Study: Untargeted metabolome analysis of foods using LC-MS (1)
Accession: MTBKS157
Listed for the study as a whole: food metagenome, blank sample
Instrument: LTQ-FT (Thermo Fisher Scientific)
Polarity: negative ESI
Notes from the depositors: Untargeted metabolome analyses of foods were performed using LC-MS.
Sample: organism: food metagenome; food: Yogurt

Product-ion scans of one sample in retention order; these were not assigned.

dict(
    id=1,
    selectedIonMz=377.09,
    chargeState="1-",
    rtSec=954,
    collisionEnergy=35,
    ms2={340.948: 82, 323.036: 14, 302.821: 11, 281.008: 21, 262.708: 85, 221.025: 18, 179.005: 415, 161.041: 999, 142.894: 48, 118.878: 26, 115.008: 11, 112.895: 18}
)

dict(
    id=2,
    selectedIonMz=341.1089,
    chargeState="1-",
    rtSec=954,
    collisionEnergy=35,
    ms2={322.986: 288, 311.154: 99, 297.346: 371, 295.013: 694, 281.031: 686, 278.840: 603, 265.277: 129, 251.062: 596, 237.024: 453, 213.168: 513, 203.046: 117, 179.079: 648, 168.845: 117, 161.117: 999}
)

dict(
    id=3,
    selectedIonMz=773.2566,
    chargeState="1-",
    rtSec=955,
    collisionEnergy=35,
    ms2={727.238: 868, 719.009: 276, 714.987: 999, 713.202: 353, 612.942: 209, 611.417: 821, 431.095: 242, 412.676: 355, 371.270: 273, 327.064: 470, 310.970: 470}
)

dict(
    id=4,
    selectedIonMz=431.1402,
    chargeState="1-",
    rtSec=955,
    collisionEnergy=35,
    ms2={415.140: 36, 372.957: 87, 343.060: 368, 341.899: 204, 341.150: 101, 312.982: 67, 281.128: 37, 262.733: 175, 181.026: 163, 180.099: 109, 178.997: 333, 163.019: 405, 161.976: 538, 160.936: 999}
)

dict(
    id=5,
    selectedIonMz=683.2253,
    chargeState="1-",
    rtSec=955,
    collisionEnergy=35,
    ms2={664.624: 148, 636.962: 237, 605.106: 275, 603.176: 205, 585.450: 162, 555.258: 361, 548.560: 453, 520.550: 120, 517.146: 108, 516.454: 269, 502.442: 506, 364.747: 634, 340.934: 999, 272.824: 199}
)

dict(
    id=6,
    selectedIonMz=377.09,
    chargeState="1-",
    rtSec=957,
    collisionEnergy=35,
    ms2={340.980: 39, 323.264: 25, 281.001: 22, 263.034: 48, 262.225: 25, 203.140: 15, 179.036: 487, 160.927: 999, 143.004: 56, 118.938: 14, 112.951: 19}
)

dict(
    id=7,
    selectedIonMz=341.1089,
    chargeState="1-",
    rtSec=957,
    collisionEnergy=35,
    ms2={322.877: 84, 322.138: 210, 278.703: 80, 274.860: 50, 257.112: 105, 253.213: 201, 237.077: 497, 220.967: 542, 213.174: 214, 205.160: 55, 179.160: 243, 160.845: 999, 159.087: 46, 143.165: 50}
)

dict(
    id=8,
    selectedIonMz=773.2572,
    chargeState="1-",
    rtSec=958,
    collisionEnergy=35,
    ms2={756.812: 999, 729.485: 631, 675.373: 587, 656.301: 763, 430.919: 251}
)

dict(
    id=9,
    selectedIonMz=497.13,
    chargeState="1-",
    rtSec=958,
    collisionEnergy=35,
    ms2={461.244: 39, 459.040: 22, 451.066: 58, 437.320: 24, 436.216: 17, 429.781: 52, 412.976: 68, 407.022: 118, 376.998: 51, 368.862: 12, 365.326: 26, 330.142: 19, 201.088: 25, 155.007: 999}
)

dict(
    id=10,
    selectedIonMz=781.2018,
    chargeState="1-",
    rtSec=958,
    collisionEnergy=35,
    ms2={747.492: 393, 735.038: 258, 707.563: 359, 706.874: 999, 635.274: 109, 624.811: 160, 587.071: 210, 567.434: 368, 538.276: 129, 439.195: 307}
)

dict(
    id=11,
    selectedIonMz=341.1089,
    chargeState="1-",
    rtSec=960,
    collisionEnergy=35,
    ms2={323.084: 296, 297.064: 356, 295.035: 253, 280.774: 131, 279.099: 403, 251.140: 139, 236.852: 523, 231.106: 158, 199.008: 328, 191.091: 491, 178.890: 999, 171.090: 175, 169.117: 235, 161.009: 958}
)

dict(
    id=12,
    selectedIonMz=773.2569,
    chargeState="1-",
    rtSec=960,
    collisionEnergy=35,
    ms2={755.270: 999, 736.521: 493, 729.488: 472, 582.472: 302, 564.283: 254, 469.824: 280, 371.299: 292}
)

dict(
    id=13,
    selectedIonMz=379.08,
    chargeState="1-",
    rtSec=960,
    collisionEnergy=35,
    ms2={360.971: 23, 343.069: 25, 341.048: 49, 308.207: 19, 304.317: 12, 294.927: 30, 281.037: 58, 262.798: 107, 181.037: 20, 178.864: 463, 162.039: 31, 161.013: 999, 143.084: 71}
)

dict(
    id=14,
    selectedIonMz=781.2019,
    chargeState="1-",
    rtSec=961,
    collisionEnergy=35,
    ms2={736.496: 130, 735.455: 207, 707.166: 999, 635.325: 273, 625.141: 122, 583.136: 247, 439.162: 104, 386.198: 121, 264.104: 147}
)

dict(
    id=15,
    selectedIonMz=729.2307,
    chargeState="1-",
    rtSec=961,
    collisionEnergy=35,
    ms2={710.522: 293, 669.930: 999, 640.087: 804, 632.519: 570, 610.048: 543, 596.751: 190, 558.824: 139, 386.824: 342}
)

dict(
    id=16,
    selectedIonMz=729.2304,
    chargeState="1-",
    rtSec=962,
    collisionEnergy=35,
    ms2={686.399: 233, 668.946: 562, 644.840: 245, 387.239: 999, 385.048: 245, 242.210: 382, 209.778: 131}
)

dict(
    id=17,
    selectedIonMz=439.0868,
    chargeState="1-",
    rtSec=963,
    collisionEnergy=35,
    ms2={421.075: 571, 402.028: 93, 392.920: 119, 392.211: 123, 379.141: 393, 376.207: 141, 349.103: 373, 341.174: 129, 311.296: 107, 277.171: 264, 259.130: 187, 178.890: 289, 160.962: 999, 143.163: 127}
)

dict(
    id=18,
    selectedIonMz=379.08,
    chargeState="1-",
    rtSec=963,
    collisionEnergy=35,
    ms2={342.021: 28, 341.024: 84, 323.091: 42, 290.881: 18, 280.821: 32, 262.707: 98, 251.074: 32, 179.981: 45, 178.997: 428, 162.915: 61, 162.000: 103, 160.958: 999, 149.042: 17, 142.855: 59}
)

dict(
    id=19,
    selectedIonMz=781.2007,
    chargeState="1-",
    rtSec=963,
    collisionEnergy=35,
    ms2={707.292: 999, 690.177: 229, 272.277: 120}
)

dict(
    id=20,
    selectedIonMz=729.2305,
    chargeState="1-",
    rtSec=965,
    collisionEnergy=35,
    ms2={683.120: 131, 669.497: 138, 638.867: 142, 609.461: 80, 601.345: 137, 563.274: 97, 530.895: 104, 387.078: 530, 386.115: 999, 385.263: 219, 325.064: 257}
)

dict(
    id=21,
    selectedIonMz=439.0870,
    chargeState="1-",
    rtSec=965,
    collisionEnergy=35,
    ms2={421.134: 853, 402.977: 221, 393.049: 156, 392.049: 284, 379.152: 729, 378.141: 63, 349.083: 244, 341.201: 103, 332.221: 65, 288.124: 63, 277.049: 144, 259.132: 158, 179.062: 312, 161.009: 999}
)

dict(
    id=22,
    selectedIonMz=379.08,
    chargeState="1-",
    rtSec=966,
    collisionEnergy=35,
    ms2={342.048: 16, 340.995: 54, 280.839: 44, 263.860: 32, 262.881: 74, 252.941: 26, 251.138: 28, 179.992: 21, 178.957: 407, 162.978: 16, 162.036: 88, 161.077: 999, 143.022: 62, 118.912: 18}
)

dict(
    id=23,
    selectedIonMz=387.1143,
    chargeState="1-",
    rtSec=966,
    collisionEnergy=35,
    ms2={343.861: 49, 342.075: 999, 341.307: 92, 324.040: 37, 273.968: 36, 267.893: 17, 260.121: 26, 258.236: 19, 252.074: 22, 180.132: 86, 178.805: 100, 161.926: 274, 160.974: 227, 143.018: 24}
)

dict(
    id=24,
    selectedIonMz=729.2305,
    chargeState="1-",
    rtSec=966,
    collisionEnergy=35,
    ms2={698.479: 987, 642.028: 610, 640.150: 776, 609.933: 721, 607.915: 226, 570.030: 999, 387.986: 334}
)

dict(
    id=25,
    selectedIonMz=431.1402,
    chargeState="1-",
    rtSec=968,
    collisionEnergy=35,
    ms2={341.035: 324, 323.108: 31, 280.888: 26, 262.808: 59, 178.980: 263, 161.013: 999, 142.946: 41}
)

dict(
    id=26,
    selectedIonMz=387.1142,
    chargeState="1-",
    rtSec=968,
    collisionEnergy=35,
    ms2={340.919: 999, 323.221: 16, 280.907: 34, 262.772: 33, 179.008: 88, 161.015: 619, 142.926: 12}
)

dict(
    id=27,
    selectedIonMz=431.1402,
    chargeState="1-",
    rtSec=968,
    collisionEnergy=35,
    ms2={394.224: 19, 385.208: 42, 373.021: 16, 372.138: 22, 342.112: 58, 341.011: 310, 340.329: 20, 280.885: 68, 263.151: 27, 179.982: 41, 179.007: 186, 162.010: 118, 160.993: 999, 143.002: 14}
)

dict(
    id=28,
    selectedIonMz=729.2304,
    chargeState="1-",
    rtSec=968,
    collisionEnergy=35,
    ms2={708.355: 184, 683.247: 320, 669.211: 178, 631.308: 85, 616.922: 231, 530.801: 141, 387.201: 107, 386.266: 999, 385.334: 424, 296.915: 73}
)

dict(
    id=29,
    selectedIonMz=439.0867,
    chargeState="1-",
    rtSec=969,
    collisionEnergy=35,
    ms2={421.216: 398, 402.261: 143, 395.074: 154, 393.909: 101, 390.262: 52, 379.043: 424, 348.714: 123, 340.975: 149, 319.110: 101, 273.142: 65, 259.051: 103, 221.150: 167, 178.907: 181, 161.082: 999}
)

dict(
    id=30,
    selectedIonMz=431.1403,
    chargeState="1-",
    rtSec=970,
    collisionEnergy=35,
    ms2={340.992: 291, 323.128: 17, 280.803: 51, 262.836: 80, 178.934: 323, 160.946: 999, 142.921: 49, 131.092: 10}
)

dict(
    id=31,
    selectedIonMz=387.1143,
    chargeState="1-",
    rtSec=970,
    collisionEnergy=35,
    ms2={341.047: 999, 339.657: 15, 322.980: 11, 280.829: 54, 259.052: 14, 179.004: 118, 161.060: 649, 142.951: 16}
)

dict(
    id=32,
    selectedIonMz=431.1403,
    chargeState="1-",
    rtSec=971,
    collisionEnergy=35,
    ms2={385.184: 12, 341.976: 15, 340.963: 409, 280.852: 41, 262.813: 63, 178.939: 234, 160.954: 999, 142.976: 28}
)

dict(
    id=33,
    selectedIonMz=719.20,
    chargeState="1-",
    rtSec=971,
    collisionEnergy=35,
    ms2={701.259: 118, 654.323: 106, 635.159: 136, 631.058: 75, 629.255: 67, 621.249: 147, 620.612: 106, 588.219: 81, 552.938: 165, 473.070: 164, 381.296: 51, 377.089: 999, 300.102: 81, 241.975: 101}
)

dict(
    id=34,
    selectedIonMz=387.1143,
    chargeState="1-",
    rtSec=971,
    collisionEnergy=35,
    ms2={369.953: 94, 360.970: 69, 341.782: 999, 339.937: 36, 324.091: 25, 299.716: 115, 282.263: 102, 281.023: 22, 260.123: 73, 259.048: 31, 180.181: 22, 162.116: 358, 161.085: 393, 142.861: 33}
)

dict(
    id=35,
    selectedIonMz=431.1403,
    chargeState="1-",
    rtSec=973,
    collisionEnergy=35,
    ms2={340.952: 290, 323.293: 23, 280.972: 40, 263.211: 18, 178.988: 298, 161.037: 999, 142.977: 48}
)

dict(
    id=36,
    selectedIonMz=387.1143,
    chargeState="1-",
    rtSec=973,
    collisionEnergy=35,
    ms2={340.986: 999, 280.875: 36, 179.017: 147, 161.004: 637}
)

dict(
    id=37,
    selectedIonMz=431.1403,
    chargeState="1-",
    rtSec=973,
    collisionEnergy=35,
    ms2={385.231: 11, 340.966: 399, 323.125: 14, 281.125: 20, 262.868: 55, 178.946: 250, 161.078: 999, 142.968: 32}
)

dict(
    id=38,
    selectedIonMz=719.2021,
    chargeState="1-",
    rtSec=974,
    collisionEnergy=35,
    ms2={683.028: 97, 681.087: 185, 672.560: 999, 620.806: 242, 563.036: 125, 538.565: 149, 489.861: 80, 473.455: 156, 377.229: 857, 292.987: 103, 273.181: 67}
)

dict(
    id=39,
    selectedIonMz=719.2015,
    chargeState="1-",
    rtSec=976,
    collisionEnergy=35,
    ms2={700.629: 164, 621.256: 355, 611.700: 191, 550.840: 205, 527.241: 237, 490.786: 465, 377.056: 999, 375.866: 327, 375.076: 861, 292.232: 261}
)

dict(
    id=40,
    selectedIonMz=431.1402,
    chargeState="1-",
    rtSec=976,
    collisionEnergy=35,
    ms2={415.064: 36, 372.953: 79, 343.060: 286, 342.024: 216, 341.273: 137, 313.006: 36, 282.798: 29, 281.818: 42, 181.062: 173, 180.079: 60, 178.931: 319, 163.034: 426, 161.964: 367, 160.952: 999}
)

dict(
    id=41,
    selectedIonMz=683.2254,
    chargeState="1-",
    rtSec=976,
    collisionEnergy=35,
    ms2={637.022: 343, 622.847: 999, 593.057: 819, 585.202: 441, 503.313: 317, 502.452: 504, 463.151: 340, 460.832: 707, 457.285: 341, 341.088: 836, 323.287: 291, 249.015: 418}
)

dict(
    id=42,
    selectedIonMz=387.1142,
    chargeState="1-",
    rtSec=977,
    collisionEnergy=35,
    ms2={345.012: 40, 341.942: 999, 340.826: 72, 323.978: 23, 303.694: 19, 298.307: 18, 281.884: 25, 281.255: 21, 260.132: 47, 259.052: 39, 214.221: 20, 178.885: 103, 161.947: 357, 160.989: 361}
)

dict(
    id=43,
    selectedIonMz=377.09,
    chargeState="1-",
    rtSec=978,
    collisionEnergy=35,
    ms2={341.186: 97, 323.045: 18, 280.848: 52, 262.805: 68, 261.990: 12, 221.143: 22, 179.018: 383, 160.934: 999, 143.042: 76, 118.945: 21, 112.981: 33}
)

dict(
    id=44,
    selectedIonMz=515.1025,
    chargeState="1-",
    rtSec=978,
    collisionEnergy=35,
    ms2={500.950: 30, 469.004: 999, 468.398: 111, 453.253: 19, 431.131: 210, 424.866: 32, 408.695: 245, 390.828: 92, 378.978: 18, 348.987: 107, 306.948: 55, 288.951: 295, 270.967: 30, 172.976: 469}
)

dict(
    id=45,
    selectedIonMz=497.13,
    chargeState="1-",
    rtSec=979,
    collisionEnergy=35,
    ms2={488.903: 14, 480.269: 11, 452.319: 27, 451.306: 23, 437.313: 27, 436.682: 81, 429.298: 27, 398.470: 30, 395.255: 63, 385.178: 78, 376.967: 20, 335.237: 37, 244.938: 20, 154.961: 999}
)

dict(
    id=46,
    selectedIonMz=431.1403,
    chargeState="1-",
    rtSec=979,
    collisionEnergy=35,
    ms2={372.861: 117, 342.993: 377, 341.935: 182, 341.091: 195, 313.006: 61, 280.707: 67, 264.209: 34, 262.830: 53, 181.039: 88, 180.054: 73, 178.930: 293, 162.922: 422, 162.005: 384, 160.958: 999}
)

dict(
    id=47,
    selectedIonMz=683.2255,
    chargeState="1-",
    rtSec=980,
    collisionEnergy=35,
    ms2={647.123: 130, 622.908: 466, 604.618: 102, 598.832: 167, 593.079: 148, 590.954: 380, 585.024: 167, 532.346: 242, 369.065: 318, 341.168: 999, 323.105: 361, 251.134: 185, 221.212: 166}
)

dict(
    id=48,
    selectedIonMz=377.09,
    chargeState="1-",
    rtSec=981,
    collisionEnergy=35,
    ms2={340.809: 113, 331.210: 11, 303.005: 13, 280.718: 25, 263.230: 10, 220.922: 17, 178.994: 428, 160.989: 999, 142.980: 89, 113.007: 18}
)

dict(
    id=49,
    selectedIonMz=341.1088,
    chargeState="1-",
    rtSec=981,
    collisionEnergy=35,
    ms2={297.212: 294, 294.981: 145, 263.194: 200, 229.039: 295, 180.957: 436, 179.077: 154, 161.022: 999}
)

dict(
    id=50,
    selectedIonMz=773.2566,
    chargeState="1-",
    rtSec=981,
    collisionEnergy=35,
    ms2={755.556: 243, 754.626: 95, 737.303: 491, 710.285: 88, 709.325: 69, 682.906: 999, 641.230: 82, 601.863: 229, 515.316: 103, 460.126: 81, 444.292: 132, 429.952: 103, 424.470: 198, 370.964: 309}
)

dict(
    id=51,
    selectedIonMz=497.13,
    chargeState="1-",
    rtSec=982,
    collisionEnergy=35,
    ms2={478.858: 22, 469.148: 26, 437.047: 207, 436.433: 34, 412.990: 52, 406.961: 22, 390.801: 15, 375.181: 17, 362.082: 14, 335.025: 26, 331.032: 23, 271.049: 15, 226.923: 16, 155.024: 999}
)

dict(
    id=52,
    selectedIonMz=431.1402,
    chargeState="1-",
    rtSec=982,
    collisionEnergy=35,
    ms2={415.213: 92, 343.041: 325, 342.084: 245, 341.156: 88, 282.981: 71, 281.111: 83, 262.780: 64, 180.864: 104, 179.872: 129, 179.108: 409, 162.940: 548, 161.972: 434, 161.024: 999, 142.850: 61}
)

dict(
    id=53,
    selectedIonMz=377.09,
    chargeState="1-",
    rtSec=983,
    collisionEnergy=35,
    ms2={340.924: 97, 330.089: 15, 323.011: 21, 280.907: 53, 263.003: 81, 262.045: 20, 220.941: 12, 214.018: 10, 178.970: 465, 160.903: 999, 142.919: 73, 130.858: 17, 112.957: 25}
)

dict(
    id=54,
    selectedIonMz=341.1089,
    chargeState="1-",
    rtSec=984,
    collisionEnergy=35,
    ms2={322.908: 999, 311.284: 87, 296.950: 116, 256.941: 301, 220.991: 93, 211.075: 295, 179.102: 64, 161.035: 613, 142.941: 122, 130.998: 122}
)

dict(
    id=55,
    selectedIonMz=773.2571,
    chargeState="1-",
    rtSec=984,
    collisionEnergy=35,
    ms2={729.378: 999}
)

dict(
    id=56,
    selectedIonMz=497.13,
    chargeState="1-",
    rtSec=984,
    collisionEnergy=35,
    ms2={461.016: 21, 453.280: 42, 450.890: 32, 437.135: 113, 418.444: 51, 406.443: 41, 399.299: 20, 385.227: 22, 377.179: 117, 347.209: 40, 270.896: 30, 256.839: 16, 160.880: 15, 154.995: 999}
)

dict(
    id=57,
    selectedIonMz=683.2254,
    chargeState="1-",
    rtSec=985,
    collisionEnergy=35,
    ms2={622.892: 235, 604.985: 85, 593.304: 279, 584.262: 33, 563.140: 123, 527.270: 52, 448.879: 156, 442.781: 163, 412.839: 156, 341.068: 999, 322.916: 74}
)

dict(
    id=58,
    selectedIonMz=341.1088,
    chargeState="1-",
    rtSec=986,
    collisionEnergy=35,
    ms2={322.947: 69, 298.218: 26, 266.964: 27, 251.197: 27, 241.096: 25, 236.949: 46, 228.914: 35, 179.043: 60, 161.040: 999, 116.100: 102, 100.959: 19}
)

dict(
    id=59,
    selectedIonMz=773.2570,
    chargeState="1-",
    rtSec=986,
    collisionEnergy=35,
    ms2={755.543: 999, 729.166: 909, 726.564: 226, 699.895: 432, 647.612: 439, 600.533: 203, 429.847: 190, 412.875: 955}
)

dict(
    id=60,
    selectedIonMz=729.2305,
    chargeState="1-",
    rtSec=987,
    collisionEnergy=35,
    ms2={712.630: 323, 683.869: 999, 640.469: 216, 385.148: 256}
)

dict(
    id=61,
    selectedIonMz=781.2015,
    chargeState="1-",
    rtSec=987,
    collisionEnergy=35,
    ms2={763.672: 999, 734.910: 694, 716.819: 327, 707.189: 802, 701.529: 177, 683.185: 129, 652.487: 395, 600.967: 418, 586.577: 508, 521.146: 181, 438.874: 901, 343.176: 419}
)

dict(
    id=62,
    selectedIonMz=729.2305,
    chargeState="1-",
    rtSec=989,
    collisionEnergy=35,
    ms2={668.178: 999, 609.068: 455, 604.896: 729, 387.027: 594, 385.318: 421}
)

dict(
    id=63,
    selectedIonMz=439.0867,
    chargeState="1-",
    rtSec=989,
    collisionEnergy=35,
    ms2={422.329: 584, 421.144: 793, 395.012: 494, 394.145: 89, 379.097: 999, 348.975: 129, 340.805: 82, 276.973: 278, 271.152: 149, 259.153: 391, 253.000: 223, 179.039: 340}
)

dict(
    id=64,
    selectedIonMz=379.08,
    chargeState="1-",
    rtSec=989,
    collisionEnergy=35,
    ms2={349.095: 12, 340.997: 69, 323.043: 42, 281.090: 32, 262.985: 48, 181.006: 16, 179.971: 48, 178.963: 434, 162.959: 19, 162.057: 67, 160.927: 999, 144.157: 22, 143.057: 24, 113.054: 35}
)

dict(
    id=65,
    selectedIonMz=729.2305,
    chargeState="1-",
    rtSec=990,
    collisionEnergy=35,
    ms2={711.531: 999, 662.935: 735}
)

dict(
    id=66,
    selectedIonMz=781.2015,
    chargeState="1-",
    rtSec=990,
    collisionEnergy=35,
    ms2={762.775: 475, 707.314: 999, 635.049: 404, 633.205: 283, 601.023: 94, 530.240: 198, 463.424: 55, 438.493: 216, 403.003: 112}
)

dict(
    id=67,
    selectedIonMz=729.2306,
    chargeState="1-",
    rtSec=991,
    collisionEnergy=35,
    ms2={692.548: 151, 683.089: 400, 639.333: 128, 597.122: 154, 566.219: 454, 561.053: 94, 549.012: 88, 387.101: 458, 386.372: 153, 385.209: 999, 326.193: 152, 283.918: 309, 222.852: 163}
)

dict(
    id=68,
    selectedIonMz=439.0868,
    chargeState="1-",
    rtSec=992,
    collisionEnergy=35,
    ms2={421.216: 638, 402.114: 190, 400.716: 57, 392.268: 182, 385.011: 117, 379.250: 250, 341.207: 172, 327.020: 55, 278.240: 133, 262.775: 120, 258.994: 293, 220.980: 152, 178.930: 422, 160.929: 999}
)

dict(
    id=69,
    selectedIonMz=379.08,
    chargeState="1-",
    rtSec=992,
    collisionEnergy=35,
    ms2={343.072: 29, 342.043: 19, 341.071: 85, 280.973: 33, 262.719: 62, 251.256: 36, 180.032: 31, 178.973: 348, 163.094: 35, 162.045: 93, 160.986: 999, 143.051: 58, 119.016: 15, 112.848: 59}
)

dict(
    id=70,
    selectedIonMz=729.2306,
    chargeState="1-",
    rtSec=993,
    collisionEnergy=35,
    ms2={681.408: 229, 680.448: 999, 594.029: 132, 486.751: 94, 440.538: 226}
)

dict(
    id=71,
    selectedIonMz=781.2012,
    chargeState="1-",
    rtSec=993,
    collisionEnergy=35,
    ms2={749.888: 554, 736.488: 536, 721.135: 184, 645.430: 616, 639.008: 278, 618.950: 254, 518.688: 537, 439.219: 659, 438.052: 999, 420.729: 457}
)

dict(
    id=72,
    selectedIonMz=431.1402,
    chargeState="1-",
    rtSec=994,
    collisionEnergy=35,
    ms2={341.016: 279, 323.023: 19, 280.812: 33, 178.946: 272, 160.924: 999, 142.928: 33}
)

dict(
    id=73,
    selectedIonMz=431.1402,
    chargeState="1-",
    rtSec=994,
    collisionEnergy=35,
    ms2={385.127: 24, 372.062: 10, 342.032: 41, 340.979: 470, 323.204: 33, 280.758: 48, 179.922: 22, 178.937: 271, 161.988: 68, 160.938: 999, 142.927: 25}
)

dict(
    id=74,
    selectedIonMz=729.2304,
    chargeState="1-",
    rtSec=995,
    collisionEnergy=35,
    ms2={669.300: 396, 630.522: 397, 385.241: 999, 369.135: 757}
)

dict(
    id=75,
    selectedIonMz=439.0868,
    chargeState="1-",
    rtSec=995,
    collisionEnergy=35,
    ms2={421.381: 413, 402.347: 126, 393.147: 77, 392.213: 86, 379.124: 230, 347.004: 44, 340.890: 137, 331.307: 136, 330.192: 51, 277.066: 103, 263.015: 166, 187.064: 49, 178.849: 114, 161.082: 999}
)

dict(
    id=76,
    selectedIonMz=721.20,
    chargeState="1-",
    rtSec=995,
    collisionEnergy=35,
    ms2={703.815: 73, 659.146: 244, 570.931: 144, 379.108: 999, 378.412: 152, 342.761: 201, 274.320: 127, 259.267: 473}
)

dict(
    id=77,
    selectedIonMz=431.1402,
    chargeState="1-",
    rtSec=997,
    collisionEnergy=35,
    ms2={340.935: 286, 323.211: 24, 280.847: 44, 263.024: 54, 262.154: 15, 178.988: 273, 160.953: 999, 142.959: 49}
)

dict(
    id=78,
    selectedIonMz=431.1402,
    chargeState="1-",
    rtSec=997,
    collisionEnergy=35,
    ms2={385.284: 30, 372.148: 13, 341.940: 30, 340.922: 278, 323.050: 18, 280.778: 67, 262.825: 47, 179.981: 27, 178.925: 253, 162.043: 49, 160.942: 999, 143.001: 32}
)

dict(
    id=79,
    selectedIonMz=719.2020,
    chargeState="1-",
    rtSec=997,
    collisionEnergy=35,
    ms2={700.564: 629, 694.726: 323, 599.331: 229, 579.740: 999, 492.535: 135, 491.552: 188, 485.198: 660, 443.268: 112, 292.275: 216}
)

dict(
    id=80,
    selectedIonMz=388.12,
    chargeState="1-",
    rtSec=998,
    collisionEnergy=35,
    ms2={370.976: 19, 343.772: 14, 343.035: 14, 342.009: 999, 340.791: 159, 328.269: 37, 298.042: 16, 260.158: 47, 179.224: 53, 162.079: 179, 161.018: 373}
)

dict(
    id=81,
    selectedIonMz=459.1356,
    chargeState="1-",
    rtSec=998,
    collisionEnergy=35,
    ms2={435.066: 347, 413.096: 926, 369.294: 241, 367.871: 381, 323.140: 341, 313.243: 560, 305.268: 999, 220.999: 206, 157.926: 341}
)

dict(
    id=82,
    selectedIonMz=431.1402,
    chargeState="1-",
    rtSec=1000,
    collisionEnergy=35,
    ms2={341.006: 265, 323.081: 12, 280.847: 41, 262.849: 54, 179.020: 274, 160.936: 999, 142.990: 34}
)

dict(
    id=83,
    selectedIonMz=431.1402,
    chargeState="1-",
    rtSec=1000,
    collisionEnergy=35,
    ms2={385.243: 16, 340.976: 430, 322.990: 17, 281.022: 54, 262.755: 80, 179.050: 267, 162.072: 15, 161.001: 999, 142.995: 31}
)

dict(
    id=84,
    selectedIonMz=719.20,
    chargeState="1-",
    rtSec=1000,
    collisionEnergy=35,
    ms2={658.207: 54, 630.803: 102, 620.469: 221, 598.348: 175, 590.611: 500, 586.174: 82, 573.421: 136, 556.971: 182, 547.546: 100, 377.115: 999, 272.132: 141, 255.260: 67}
)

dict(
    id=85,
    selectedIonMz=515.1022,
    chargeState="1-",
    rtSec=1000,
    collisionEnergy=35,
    ms2={468.972: 999, 450.971: 30, 431.089: 63, 426.866: 26, 424.841: 49, 409.022: 210, 408.278: 136, 402.367: 32, 390.888: 76, 349.087: 137, 306.899: 55, 288.756: 236, 229.035: 26, 172.916: 434}
)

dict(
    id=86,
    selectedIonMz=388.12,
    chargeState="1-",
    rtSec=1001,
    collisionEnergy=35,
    ms2={358.225: 43, 343.711: 25, 341.865: 999, 341.011: 166, 329.996: 26, 324.183: 18, 259.915: 103, 241.144: 28, 204.956: 26, 180.047: 52, 178.854: 40, 161.995: 217, 160.894: 340, 143.134: 30}
)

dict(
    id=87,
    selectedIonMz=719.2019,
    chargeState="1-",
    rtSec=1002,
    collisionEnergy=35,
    ms2={659.794: 675, 658.961: 313, 633.162: 621, 621.304: 239, 620.194: 542, 587.356: 254, 550.832: 91, 491.104: 154, 380.171: 166, 377.415: 999, 376.754: 540, 333.130: 145, 332.083: 239, 299.130: 83}
)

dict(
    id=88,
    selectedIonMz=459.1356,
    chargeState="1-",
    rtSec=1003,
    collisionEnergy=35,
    ms2={402.087: 469, 399.151: 681, 397.416: 333, 374.884: 999, 369.255: 135, 365.283: 686, 331.293: 267, 203.220: 279, 197.006: 251, 179.100: 168}
)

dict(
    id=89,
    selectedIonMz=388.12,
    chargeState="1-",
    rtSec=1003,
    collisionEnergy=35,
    ms2={370.043: 95, 342.956: 21, 341.926: 999, 340.934: 92, 329.035: 55, 312.093: 32, 267.303: 25, 263.714: 114, 259.898: 54, 258.273: 111, 180.090: 102, 178.973: 68, 161.958: 378, 161.011: 374}
)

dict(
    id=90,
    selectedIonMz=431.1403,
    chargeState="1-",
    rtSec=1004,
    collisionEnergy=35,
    ms2={373.003: 55, 343.083: 248, 341.961: 269, 340.999: 91, 324.931: 74, 282.192: 61, 264.956: 71, 181.081: 187, 180.075: 92, 179.007: 231, 163.036: 352, 162.020: 577, 160.991: 999, 142.958: 126}
)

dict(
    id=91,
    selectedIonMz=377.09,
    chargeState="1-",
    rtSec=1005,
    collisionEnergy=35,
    ms2={341.082: 103, 280.995: 28, 178.921: 394, 160.904: 999, 142.952: 34, 131.033: 14, 112.949: 19}
)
